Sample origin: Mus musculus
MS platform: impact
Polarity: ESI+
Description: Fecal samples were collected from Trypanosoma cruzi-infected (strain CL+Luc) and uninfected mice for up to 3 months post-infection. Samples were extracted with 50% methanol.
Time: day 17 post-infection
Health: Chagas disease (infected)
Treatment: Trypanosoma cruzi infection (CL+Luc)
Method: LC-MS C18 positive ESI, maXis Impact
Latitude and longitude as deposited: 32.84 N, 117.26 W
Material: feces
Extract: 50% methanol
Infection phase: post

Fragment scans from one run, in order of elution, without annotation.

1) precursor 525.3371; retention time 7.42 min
       MZ rel. int.
  525.336     1.000
  184.078     0.120
  496.326     0.046
  496.835     0.038
  341.308     0.037
  389.215     0.029
  505.300     0.023
  447.270     0.023
  175.139     0.022
  331.185     0.020
  104.113     0.020
  447.217     0.017

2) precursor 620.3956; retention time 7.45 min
       MZ rel. int.
  620.394     1.000
  584.388     0.204
  131.074     0.140
  584.887     0.140
  321.244     0.084
  585.383     0.052
  117.095     0.029
  371.216     0.029
  323.258     0.028
  223.129     0.022
  385.220     0.020
  103.082     0.020
  540.013     0.020
  322.245     0.018

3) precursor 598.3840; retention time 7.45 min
       MZ rel. int.
  598.381     1.000
  562.373     0.230
  562.874     0.167
  131.074     0.125
  563.370     0.078
  299.260     0.062
  265.253     0.029
  103.082     0.026
  462.265     0.026
  562.300     0.023
  117.097     0.021
  533.338     0.019

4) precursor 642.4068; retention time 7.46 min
       MZ rel. int.
  642.408     1.000
  469.369     0.123
  606.398     0.111
  606.900     0.090
  357.232     0.075
  165.096     0.070
  131.075     0.052
  339.220     0.043
  343.226     0.039
  346.278     0.035
  321.243     0.026
  117.096     0.025
  166.102     0.024
  607.395     0.024
  623.368     0.023
  358.240     0.022
  189.117     0.017

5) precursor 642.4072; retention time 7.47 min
       MZ rel. int.
  642.409     1.000
  606.395     0.069
  469.367     0.060
  117.096     0.058
  357.235     0.042
  606.889     0.035
  131.075     0.034
  165.095     0.030
  346.271     0.029
  639.387     0.027
  343.220     0.027
  339.226     0.023
  175.138     0.022
  313.199     0.022
  607.394     0.019
  279.230     0.019
  321.240     0.018
  345.237     0.018
  613.397     0.018
  640.390     0.017

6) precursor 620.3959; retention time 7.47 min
       MZ rel. int.
  620.393     1.000
  584.384     0.107
  584.886     0.077
  131.074     0.065
  117.094     0.056
  585.385     0.039
  103.080     0.038
  175.136     0.023
  617.396     0.020
  539.999     0.019
  591.397     0.017
  321.248     0.016
  233.178     0.014

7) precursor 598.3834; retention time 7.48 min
       MZ rel. int.
  598.379     1.000
  562.369     0.155
  562.876     0.075
  131.074     0.067
  117.096     0.031
  103.079     0.031
  175.139     0.023
  569.385     0.022
  230.120     0.021
  563.370     0.020
  569.888     0.016
  132.075     0.016
  279.234     0.014
  103.042     0.014

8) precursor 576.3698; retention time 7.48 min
       MZ rel. int.
  576.367     1.000
  540.357     0.133
  540.863     0.088
  131.073     0.082
  573.343     0.033
  117.095     0.033
  541.354     0.032
  541.863     0.024
  327.181     0.020
  175.133     0.019
  403.231     0.018

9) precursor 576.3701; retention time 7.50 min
       MZ rel. int.
  576.370     1.000
  540.358     0.113
  540.866     0.044
  131.075     0.039
  175.137     0.036
  541.362     0.027
  573.347     0.025
  103.078     0.018
  375.206     0.018
  547.367     0.017

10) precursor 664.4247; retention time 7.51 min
       MZ rel. int.
  664.422     1.000
  662.400     0.148
  175.138     0.074
  117.097     0.058
  108.091     0.030
  628.398     0.030
  377.178     0.029
  233.172     0.026
  319.137     0.023
  643.405     0.023

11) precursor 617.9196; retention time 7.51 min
       MZ rel. int.
  614.411     1.000
  175.138     0.748
  117.096     0.676
  591.894     0.594
  584.389     0.522
  584.868     0.471
  614.907     0.433
  463.257     0.389
  616.364     0.382
  321.248     0.338
  405.213     0.314
  591.395     0.273
  429.286     0.263

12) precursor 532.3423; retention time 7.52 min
       MZ rel. int.
  532.344     1.000
  496.332     0.399
  496.832     0.214
  497.333     0.110
  131.075     0.090
  331.212     0.042
  461.279     0.032
  223.128     0.030
  497.839     0.030

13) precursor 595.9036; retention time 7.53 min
       MZ rel. int.
  569.372     1.000
  562.878     0.848
  593.348     0.699
  592.898     0.609
  477.272     0.578
  103.043     0.546
  592.396     0.546
  562.369     0.543
  131.075     0.432
  175.133     0.404
  117.096     0.397
  157.109     0.385
  361.184     0.379
  233.175     0.370
  209.098     0.304
  569.883     0.280
  389.255     0.273
  115.082     0.270
  419.218     0.264
  255.163     0.251
  169.067     0.242
  478.277     0.239

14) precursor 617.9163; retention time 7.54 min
       MZ rel. int.
  614.409     1.000
  614.904     0.926
  175.138     0.777
  584.381     0.707
  117.096     0.699
  463.251     0.551
  584.868     0.547
  591.401     0.523
  616.344     0.516
   87.049     0.449
  540.011     0.430
  405.225     0.410
  157.127     0.340
  615.395     0.328
  347.177     0.320
  255.163     0.309
  591.887     0.309
  585.840     0.305
  521.287     0.301

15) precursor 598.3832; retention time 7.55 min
       MZ rel. int.
  598.383     1.000
  175.136     0.023
  569.389     0.023
  562.374     0.022
  361.184     0.022
  117.096     0.021
  569.888     0.019
  562.868     0.015
  419.232     0.014
  131.076     0.012
   99.086     0.010
  563.384     0.009
  535.305     0.009
  462.264     0.008
  477.265     0.008
  593.350     0.008
  331.217     0.007

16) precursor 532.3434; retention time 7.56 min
       MZ rel. int.
  532.341     1.000
  496.334     0.352
  496.834     0.270
  497.335     0.102
  131.076     0.045
  117.098     0.033
  103.078     0.029
  497.842     0.024
  201.102     0.024
  313.200     0.023
  389.256     0.023
  461.277     0.023

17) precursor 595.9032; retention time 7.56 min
       MZ rel. int.
  562.365     1.000
  361.185     0.741
  419.231     0.741
  592.902     0.741
  117.097     0.713
  535.309     0.633
  103.044     0.594
  477.270     0.582
  592.407     0.546
  569.873     0.534
  593.400     0.442
  175.137     0.426
  131.073     0.422
  569.384     0.383
  147.072     0.363
   87.049     0.359
  303.145     0.331
  593.360     0.331
  186.129     0.323
  594.360     0.323

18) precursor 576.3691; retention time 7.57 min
       MZ rel. int.
  576.369     1.000
  547.868     0.028
  103.044     0.023
  540.352     0.022
  433.242     0.022
  547.375     0.022
  175.135     0.021
  375.197     0.020
  131.074     0.019
  313.206     0.015
  157.125     0.013
  491.292     0.013
  117.094     0.012
  540.864     0.012
   99.086     0.010
  574.375     0.009
  233.182     0.008
  549.326     0.008
  523.836     0.008

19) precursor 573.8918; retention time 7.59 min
       MZ rel. int.
  117.097     1.000
  547.365     0.983
  549.324     0.814
  540.353     0.689
  570.884     0.651
  375.197     0.599
  133.089     0.578
  103.042     0.543
  491.276     0.543
  233.175     0.474
  570.388     0.474
  175.138     0.466
  433.243     0.453
  547.877     0.384
  447.292     0.379
  371.235     0.358
  540.855     0.358
  571.377     0.354
   89.066     0.345

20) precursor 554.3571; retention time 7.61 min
       MZ rel. int.
  554.356     1.000
  525.351     0.060
  133.088     0.023
  525.847     0.022
  175.139     0.022
  389.212     0.022
  117.098     0.018
  115.080     0.016
  447.260     0.016

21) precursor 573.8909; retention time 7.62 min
       MZ rel. int.
  133.091     1.000
  371.231     0.789
  177.116     0.606
  547.373     0.606
   89.064     0.581
  433.241     0.552
  540.359     0.552
  549.325     0.432
  117.095     0.423
  548.371     0.415
  540.852     0.407
  108.092     0.369
  331.207     0.353

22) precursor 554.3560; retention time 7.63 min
       MZ rel. int.
  554.356     1.000
  525.352     0.048
  117.096     0.036
  447.258     0.031
  526.364     0.029
  505.305     0.021
  157.126     0.020
  117.062     0.019
  389.221     0.018
  331.178     0.016
  331.215     0.014
  313.203     0.014
  551.680     0.014
   89.064     0.013
  525.856     0.013
  518.840     0.012
  313.162     0.012

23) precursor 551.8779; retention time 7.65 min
       MZ rel. int.
  525.356     1.000
  525.852     0.521
  115.081     0.347
  117.096     0.344
  447.263     0.339
  429.282     0.297
  389.214     0.286
  175.136     0.266
  518.344     0.252
  548.873     0.241
  487.334     0.238
  518.866     0.221

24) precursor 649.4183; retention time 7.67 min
       MZ rel. int.
  649.418     1.000
  613.408     0.129
  613.920     0.114
  131.074     0.110
  614.409     0.070
  647.446     0.047
  189.117     0.046
  117.095     0.031
  646.416     0.027

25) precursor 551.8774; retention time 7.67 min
       MZ rel. int.
  389.219     1.000
  525.348     0.985
  447.261     0.655
  117.098     0.646
  175.137     0.583
  117.059     0.524
  331.175     0.427

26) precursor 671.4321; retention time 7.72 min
       MZ rel. int.
  671.429     1.000
  348.290     0.083
  642.422     0.030
  233.176     0.027
  175.137     0.021
  117.095     0.021
  449.237     0.020
  565.323     0.018
  103.081     0.018
  389.257     0.017
  507.280     0.017
  333.154     0.015
   89.070     0.014
  391.203     0.014
  635.893     0.013
   99.086     0.012
  635.383     0.012

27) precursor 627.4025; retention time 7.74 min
       MZ rel. int.
  627.401     1.000
  117.095     0.041
  598.396     0.019
  175.136     0.018
  477.268     0.017
  535.315     0.014
  103.043     0.014
  419.223     0.013
  303.146     0.013
  371.242     0.012
  591.395     0.011
  313.200     0.010
  591.901     0.010
  131.075     0.010
  598.899     0.010
   81.036     0.009
  593.341     0.008
  233.179     0.008
  599.404     0.008
  447.296     0.008
  389.253     0.008
  331.210     0.007
  361.183     0.007
  487.326     0.007
   87.049     0.007
  255.161     0.007
   99.086     0.006
  157.106     0.006
  592.400     0.006

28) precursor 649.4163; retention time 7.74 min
       MZ rel. int.
  649.414     1.000
  117.097     0.046
  471.384     0.032
  175.138     0.031
  647.439     0.027
  157.107     0.020
  389.260     0.018
  620.417     0.018
  463.255     0.018
   99.085     0.017
  405.212     0.017
  103.044     0.016
  347.172     0.016
   87.049     0.014
  371.238     0.013
  613.908     0.012
  313.204     0.012
  637.384     0.012
  131.076     0.012
  616.377     0.012
  647.342     0.010
  621.412     0.009
  579.330     0.009

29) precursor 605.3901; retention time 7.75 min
       MZ rel. int.
  605.390     1.000
  165.096     0.042
  117.095     0.036
  175.139     0.027
  375.199     0.026
  576.382     0.025
  603.414     0.025
  569.376     0.023
  433.242     0.018
  233.177     0.017
  602.379     0.016
  131.076     0.015
  549.312     0.015
  317.161     0.013
  157.125     0.012
  576.888     0.012
  569.893     0.011
  313.196     0.010
  429.280     0.010
  491.294     0.010
  259.120     0.009
  434.247     0.008

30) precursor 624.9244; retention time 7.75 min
       MZ rel. int.
  622.027     1.000
  175.136     0.524
  117.095     0.416
  621.416     0.386
  103.045     0.293
  419.226     0.287
   87.050     0.257
  598.397     0.226
  233.178     0.201
  361.183     0.196
  131.074     0.192
  593.359     0.191
  535.310     0.169
  623.026     0.166
  389.252     0.160
  598.890     0.149
  621.910     0.148
  313.205     0.147
  591.897     0.136
  255.158     0.135
  477.268     0.135
   99.086     0.122
  371.235     0.111
  331.216     0.109
  591.394     0.109
  157.124     0.106
  477.985     0.100
  447.297     0.095
  103.079     0.088
  303.148     0.088
  420.235     0.088
